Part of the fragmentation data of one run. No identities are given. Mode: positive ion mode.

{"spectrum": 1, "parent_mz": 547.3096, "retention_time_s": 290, "peaks": {"145.0727": 100, "146.1113": 87, "206.0627": 82, "207.0999": 87, "234.1431": 71, "240.0970": 76, "278.2214": 72, "331.1548": 79, "338.9453": 90, "382.4494": 85}}

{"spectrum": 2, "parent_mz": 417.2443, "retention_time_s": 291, "peaks": {"109.1006": 16, "205.0936": 16, "254.1037": 17, "301.3029": 15, "316.2519": 21, "327.0867": 17, "331.2054": 18, "349.1812": 23, "399.1703": 17, "417.2444": 100}}

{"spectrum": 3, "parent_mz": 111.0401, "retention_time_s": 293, "peaks": {"79.0211": 78, "88.0246": 89, "96.0117": 68, "100.0086": 59, "100.0364": 100}}

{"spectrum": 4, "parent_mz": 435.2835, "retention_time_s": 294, "peaks": {"139.0509": 22, "177.0908": 14, "181.0839": 14, "253.2183": 14, "261.2238": 17, "262.0984": 15, "417.1949": 15, "433.2605": 25, "433.2925": 17, "435.2837": 100}}

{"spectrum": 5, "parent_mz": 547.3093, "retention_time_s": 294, "peaks": {"89.0591": 18, "97.0665": 19, "136.0797": 13, "146.0940": 16, "227.1273": 13, "249.1540": 14, "251.1757": 15, "341.0386": 13, "511.2927": 14, "547.3075": 100}}

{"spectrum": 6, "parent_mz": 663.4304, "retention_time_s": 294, "peaks": {"89.0607": 100, "124.0777": 82, "155.0979": 49, "168.1074": 49, "177.1120": 75, "205.1450": 48, "210.1148": 51, "352.2082": 54, "386.2105": 62, "654.0197": 62}}

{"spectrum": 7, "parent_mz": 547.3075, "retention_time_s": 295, "peaks": {"89.0572": 28, "102.0661": 30, "135.0011": 23, "146.0934": 26, "208.1369": 23, "345.2661": 27, "367.1065": 29, "387.2464": 25, "545.3275": 27, "547.3080": 100}}

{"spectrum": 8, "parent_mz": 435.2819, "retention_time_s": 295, "peaks": {"90.9496": 54, "121.0385": 100, "139.0448": 67, "145.1039": 60, "300.9849": 67, "354.8507": 63, "376.2161": 57, "394.3358": 75, "415.2764": 66, "433.2755": 67}}

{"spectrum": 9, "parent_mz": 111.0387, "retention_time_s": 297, "peaks": {"87.0063": 97, "92.9395": 86, "97.0312": 100, "99.0131": 89}}

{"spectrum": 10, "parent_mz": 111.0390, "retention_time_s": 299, "peaks": {"97.0272": 60, "98.5142": 50, "99.5300": 100, "108.5180": 49}}

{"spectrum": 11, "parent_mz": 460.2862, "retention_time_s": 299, "peaks": {"85.9507": 14, "140.0680": 100, "147.1801": 14, "189.1160": 13, "205.0367": 14, "268.1609": 13, "332.1323": 13, "344.2213": 13, "359.2228": 13, "458.2783": 14}}

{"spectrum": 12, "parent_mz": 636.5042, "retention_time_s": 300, "peaks": {"146.0969": 31, "278.2396": 34, "280.2638": 97, "281.2708": 35, "298.2717": 42, "316.2849": 100, "317.2072": 39, "317.2868": 50, "343.2109": 37, "344.2250": 29}}

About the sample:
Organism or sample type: Homo sapiens
Acquired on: maXis
Material: skin swab, Arm
Clinical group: healthy
Treatment: common beauty products applied
Time: week 5.5
Method: C18 positive ESI, maXis Q-TOF
Study: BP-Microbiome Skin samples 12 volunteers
